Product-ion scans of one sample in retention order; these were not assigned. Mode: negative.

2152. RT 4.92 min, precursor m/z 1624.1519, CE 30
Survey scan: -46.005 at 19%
792.556:528
742.539:490
713.629:196
621.757:123
304.263:516
303.234:833
281.248:241
279.231:999
255.231:421
108.753:119

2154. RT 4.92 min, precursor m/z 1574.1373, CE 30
742.541:527
304.250:66
279.233:999
255.233:402

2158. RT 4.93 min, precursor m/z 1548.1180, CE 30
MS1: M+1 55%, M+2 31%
1155.495:240
712.856:417
689.999:227
515.635:258
304.262:999
283.264:829
281.250:224
253.218:309
222.703:229
178.070:209
129.897:194
98.882:201
80.891:200
78.958:325

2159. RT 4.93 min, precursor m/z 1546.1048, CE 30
1239.484:122
803.551:112
788.544:498
711.027:194
701.512:613
544.492:126
529.009:112
419.258:235
304.266:223
283.266:999
281.249:410
152.995:573
78.958:384
75.375:114

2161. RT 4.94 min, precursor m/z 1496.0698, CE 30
1178.829:90
783.753:71
738.501:768
714.324:122
330.831:73
330.782:72
304.244:508
303.233:999
255.232:681

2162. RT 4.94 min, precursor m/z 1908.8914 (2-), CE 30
3156.031:114
742.538:355
701.510:119
419.254:133
327.565:85
304.253:404
283.264:541
281.248:373
279.232:999
255.232:448
152.995:304
143.613:95
89.645:86
78.958:156

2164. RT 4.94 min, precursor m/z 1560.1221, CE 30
1095.314:72
742.541:637
479.080:86
393.164:60
304.231:230
279.233:999
255.233:465
139.438:58
119.076:49
85.268:56

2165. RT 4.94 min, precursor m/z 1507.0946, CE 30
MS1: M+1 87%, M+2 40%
1400.378:91
971.467:89
749.532:406
662.844:82
580.984:83
484.003:90
304.251:478
269.248:999
229.965:75
191.727:89
147.581:74
119.670:76

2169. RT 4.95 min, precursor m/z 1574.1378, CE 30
742.541:578
304.265:47
304.225:31
279.233:999
255.233:410

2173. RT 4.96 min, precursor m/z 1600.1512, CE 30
1358.238:217
768.559:303
742.535:255
712.827:204
604.370:126
304.260:712
304.219:216
281.249:159
279.233:999
222.709:130
183.503:133
108.210:106
88.716:126
72.740:153

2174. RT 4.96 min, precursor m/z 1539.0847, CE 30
1511.517:154
788.538:236
710.970:226
701.509:170
501.697:166
463.785:154
304.255:573
283.266:999
281.250:204
194.965:137
152.995:266
122.781:147
116.294:135
86.403:154

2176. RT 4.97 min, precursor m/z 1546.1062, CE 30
788.550:488
701.512:458
631.293:44
562.700:45
420.050:44
419.258:317
304.263:156
283.297:69
283.265:999
281.248:322
152.995:346
127.490:47
78.958:318
71.100:48

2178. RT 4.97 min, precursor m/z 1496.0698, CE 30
1083.472:75
815.971:71
738.506:752
712.429:73
617.905:81
588.895:67
496.826:83
393.880:75
304.258:328
303.233:999
255.233:525
230.798:74

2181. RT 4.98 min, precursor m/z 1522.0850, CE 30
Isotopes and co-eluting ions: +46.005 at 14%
998.704:118
862.764:98
764.526:140
743.859:89
738.508:475
713.047:189
431.499:99
304.255:491
303.234:999
255.233:709
196.551:96
167.868:87
135.685:87
112.901:86

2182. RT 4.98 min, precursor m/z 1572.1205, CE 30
1563.942:63
1097.053:76
893.032:58
788.546:359
712.785:92
701.513:251
653.184:58
535.552:64
419.256:109
304.229:152
283.265:999
281.249:342
152.994:416
78.958:277

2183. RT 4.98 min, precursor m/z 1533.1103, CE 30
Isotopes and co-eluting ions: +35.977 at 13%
1384.417:37
984.676:41
749.536:548
646.273:37
304.265:73
304.224:82
269.249:999
156.767:37
89.004:40

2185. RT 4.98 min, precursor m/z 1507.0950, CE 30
1371.658:77
1037.460:63
793.900:65
749.535:404
464.851:57
337.068:54
304.232:244
269.249:999
83.044:47
76.662:55

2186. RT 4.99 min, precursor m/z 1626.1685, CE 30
990.269:104
769.560:212
768.559:470
711.034:154
459.075:101
309.633:121
304.267:196
282.254:198
281.249:619
280.237:146
279.234:999
133.378:113
78.534:83

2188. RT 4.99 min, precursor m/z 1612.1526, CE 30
1282.749:237
769.685:248
768.548:430
439.646:260
314.014:292
304.272:447
304.234:999
302.647:243
281.248:381
279.234:491
264.412:264
245.947:261
191.700:226
74.631:213

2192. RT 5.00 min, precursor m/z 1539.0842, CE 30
1188.106:160
788.541:215
713.401:262
701.514:470
473.007:131
405.962:131
389.091:155
304.236:740
283.264:999
281.250:158
278.484:130
152.995:298
122.871:134
78.958:155

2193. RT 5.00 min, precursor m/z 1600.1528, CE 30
768.547:238
711.104:268
710.982:326
533.037:222
431.345:205
304.249:999
279.234:352
232.639:211
188.319:209
71.114:185

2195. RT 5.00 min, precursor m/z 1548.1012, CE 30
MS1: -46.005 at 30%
920.664:47
764.525:709
739.969:42
668.021:44
618.673:45
592.590:46
526.771:54
478.292:56
389.117:41
329.248:47
304.242:225
303.233:999
281.248:625
140.011:45

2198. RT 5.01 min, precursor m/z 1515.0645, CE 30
1161.258:124
749.536:470
712.964:165
509.513:109
421.901:117
394.077:124
304.232:404
271.441:114
269.249:999
131.848:105
129.195:117
110.303:95
101.965:97

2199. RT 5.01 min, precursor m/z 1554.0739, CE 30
788.555:152
787.389:143
712.729:208
701.515:286
304.246:999
283.264:984
281.247:255
152.994:143
103.028:138
101.597:134
98.581:135
95.275:123
83.014:143
82.946:143

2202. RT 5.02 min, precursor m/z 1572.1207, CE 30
1405.688:104
1307.128:104
932.012:109
788.545:708
755.418:98
712.743:156
701.509:528
419.260:154
349.713:107
304.257:449
283.264:999
281.250:423
152.995:180
78.958:180

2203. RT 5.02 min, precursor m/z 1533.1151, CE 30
749.536:805
712.725:212
552.803:168
426.604:209
380.184:192
313.146:192
304.229:808
269.249:999
197.999:173
70.670:224

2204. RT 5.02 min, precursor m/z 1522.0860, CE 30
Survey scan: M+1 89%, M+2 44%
433.158:237
329.257:207
304.256:999
303.234:864
297.373:203
281.249:458
178.234:214
172.653:219
156.580:184
103.543:213
70.445:183

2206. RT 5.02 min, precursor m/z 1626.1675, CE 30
768.549:532
713.757:133
688.409:136
304.259:676
304.222:266
281.281:160
281.249:779
279.233:999
117.110:123
112.956:124

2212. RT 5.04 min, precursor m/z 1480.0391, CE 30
714.507:351
710.913:219
630.951:199
467.175:178
304.241:999
303.233:989
281.249:358
279.233:729
269.769:179
255.233:267
194.792:191

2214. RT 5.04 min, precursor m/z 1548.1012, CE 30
764.523:763
478.297:63
377.979:41
316.310:36
304.233:190
303.268:53
303.233:999
281.249:495
239.552:43
233.483:40
192.128:38
171.725:45
93.080:41
78.958:54

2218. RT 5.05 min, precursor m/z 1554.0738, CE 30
1100.481:157
711.004:170
419.259:192
304.246:757
286.700:155
283.265:999
281.248:298
228.028:152
212.739:140
152.995:249
138.780:131
114.229:129
78.958:152

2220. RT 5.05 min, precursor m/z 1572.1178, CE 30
486.348:305
304.259:999
283.264:490
282.209:313
84.887:288

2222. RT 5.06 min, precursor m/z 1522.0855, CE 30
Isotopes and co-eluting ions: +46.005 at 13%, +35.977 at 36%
1050.241:229
764.530:360
712.607:286
625.885:214
554.814:211
442.387:220
397.696:203
304.256:926
304.221:238
303.959:253
303.233:999
281.250:381
186.448:193
71.969:188

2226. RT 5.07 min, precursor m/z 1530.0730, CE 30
1142.988:156
1035.552:167
764.525:807
512.215:128
323.396:124
304.229:263
303.232:999
281.250:782
280.370:120
182.703:117
176.498:116
128.086:124
107.888:130
103.583:125

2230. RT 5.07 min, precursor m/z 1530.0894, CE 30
764.525:292
685.871:206
304.257:999
303.233:928
281.249:326
152.814:194
90.470:221
80.107:217

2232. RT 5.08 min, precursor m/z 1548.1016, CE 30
764.525:861
748.044:240
583.427:218
304.263:704
303.233:999
281.248:776
274.003:267
229.629:217
228.068:216
141.951:194
137.592:211
123.749:233
117.981:194
73.774:181

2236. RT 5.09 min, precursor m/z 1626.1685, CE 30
864.104:200
768.554:289
713.518:409
677.710:187
416.886:189
305.249:999
304.266:457
304.226:403
255.233:239
134.399:174
111.966:211
95.797:160

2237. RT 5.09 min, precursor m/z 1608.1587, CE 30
1285.121:219
768.551:369
750.546:371
711.037:343
549.529:251
305.247:935
304.254:999
303.233:916
144.569:228
118.038:185
75.847:205

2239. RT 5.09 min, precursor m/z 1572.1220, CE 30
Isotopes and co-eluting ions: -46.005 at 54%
935.816:161
788.539:317
745.647:169
712.695:260
701.512:262
419.253:219
384.027:178
304.257:839
283.263:999
218.003:152
216.746:159
180.991:143
152.995:209
82.559:153

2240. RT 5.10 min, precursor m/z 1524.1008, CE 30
1351.727:49
1227.484:42
740.528:419
709.201:49
304.241:198
281.248:576
279.233:999
92.647:34

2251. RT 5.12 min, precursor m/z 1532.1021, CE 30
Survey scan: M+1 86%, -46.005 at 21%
1079.006:77
740.521:469
698.585:79
304.235:220
281.248:418
279.233:999
186.647:69
138.459:62
97.712:67
84.534:67

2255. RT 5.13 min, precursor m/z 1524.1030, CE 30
740.522:459
304.232:178
281.248:510
279.265:58
279.233:999
186.156:33
161.822:34
149.895:38
108.332:33
104.909:33
95.695:33
84.142:38
80.082:33
78.958:35

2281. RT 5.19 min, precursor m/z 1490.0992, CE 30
723.519:481
722.516:579
712.041:82
597.712:71
472.350:68
436.283:121
304.245:390
303.233:999
259.243:73
167.978:63
140.011:78
88.955:56
86.082:53
84.921:57

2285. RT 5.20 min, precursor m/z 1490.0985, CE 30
1131.771:41
769.042:55
722.514:552
465.876:38
450.678:33
436.284:67
418.274:51
388.361:36
312.919:38
304.261:99
303.233:999
196.037:55
78.958:34

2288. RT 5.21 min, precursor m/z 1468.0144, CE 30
1423.338:76
722.515:614
712.110:138
658.162:74
436.279:94
304.232:305
303.234:999
78.958:108

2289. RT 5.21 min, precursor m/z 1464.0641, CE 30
1170.150:91
740.513:90
722.519:533
712.766:89
642.929:92
436.286:89
376.149:86
305.248:323
304.259:384
304.222:149
303.233:999
255.231:92
155.126:81

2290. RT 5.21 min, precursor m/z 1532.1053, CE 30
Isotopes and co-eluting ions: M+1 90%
994.093:236
888.932:239
722.519:778
304.259:660
304.222:374
303.233:999
144.159:185
123.672:174
97.220:199
83.598:175
72.144:204

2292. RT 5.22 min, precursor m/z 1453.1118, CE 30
1068.005:31
722.512:765
711.010:56
674.158:32
511.005:36
436.282:210
418.276:46
303.233:999
259.243:59
78.958:31

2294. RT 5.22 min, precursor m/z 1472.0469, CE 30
748.529:451
722.510:613
712.572:155
584.678:121
436.281:180
329.249:643
304.266:220
304.226:238
303.234:999
197.871:102
149.904:95
138.054:105
99.093:88
97.057:84

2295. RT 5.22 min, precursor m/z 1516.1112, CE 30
1130.732:130
998.214:112
804.455:121
723.521:223
722.516:193
712.158:144
508.196:120
473.023:122
304.244:788
303.233:999
162.959:131
141.194:114
132.347:128
94.692:114

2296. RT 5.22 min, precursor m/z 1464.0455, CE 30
1453.896:267
723.520:233
722.515:265
495.118:216
323.813:282
304.254:882
303.233:999
93.119:205

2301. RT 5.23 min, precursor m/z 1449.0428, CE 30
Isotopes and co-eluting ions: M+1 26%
725.524:154
724.516:317
723.518:341
722.517:86
437.287:85
436.283:181
418.277:59
305.240:234
304.239:776
303.269:60
303.233:999
259.243:53
140.011:65
78.958:70

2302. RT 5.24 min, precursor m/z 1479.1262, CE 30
1420.687:123
1193.296:125
748.534:999
711.067:139
329.248:782
304.237:637
303.234:589
180.918:103
88.934:111

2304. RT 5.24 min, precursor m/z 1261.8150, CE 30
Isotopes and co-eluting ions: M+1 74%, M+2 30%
1261.808:533
1054.060:38
928.934:37
848.473:37
304.231:123
290.088:999
138.055:46
126.055:61
113.023:66
100.039:51
87.008:708
85.029:38
83.013:70
71.013:61

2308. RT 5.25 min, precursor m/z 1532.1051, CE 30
1433.262:204
722.513:302
712.810:214
712.656:200
400.091:194
304.250:958
303.233:999
262.964:174
261.205:157
235.554:200
231.562:219
213.300:176
100.562:160
77.189:171

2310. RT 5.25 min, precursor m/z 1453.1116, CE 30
722.514:783
436.282:148
418.270:36
304.234:32
303.233:999
259.243:58
196.038:44
78.958:73

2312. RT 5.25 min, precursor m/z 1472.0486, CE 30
748.529:383
722.514:400
462.300:60
436.282:122
418.271:48
329.248:266
304.252:39
303.233:999
259.243:52
196.037:50
140.011:41
78.958:62

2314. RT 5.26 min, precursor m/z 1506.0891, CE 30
746.758:150
722.513:228
712.659:223
491.858:155
375.849:154
304.239:792
303.232:999
236.581:148
172.132:136
162.446:138
73.119:136

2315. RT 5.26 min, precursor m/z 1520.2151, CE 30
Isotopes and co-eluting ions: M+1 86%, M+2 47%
1076.220:137
1038.228:120
715.573:999
327.481:104
304.275:186
304.235:386
303.234:199
219.965:105
208.900:106
184.576:100
168.042:240
133.496:116
79.579:101
78.958:156

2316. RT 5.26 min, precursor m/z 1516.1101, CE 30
1207.061:235
403.292:235
304.252:931
303.234:999
200.379:219
131.162:192
126.510:219
111.463:212
104.298:250
97.312:211
72.741:215

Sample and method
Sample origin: Homo sapiens
Instrument: Thermo Q Exactive HF hybrid Orbitrap
Run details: treatment: fatty acid supplementation; time: 6 days; mass range: highmz; material: iPSC-derived cardiomyocytes; method: reversed phase C18, negative mode; genotype: HADHA knockout
Title: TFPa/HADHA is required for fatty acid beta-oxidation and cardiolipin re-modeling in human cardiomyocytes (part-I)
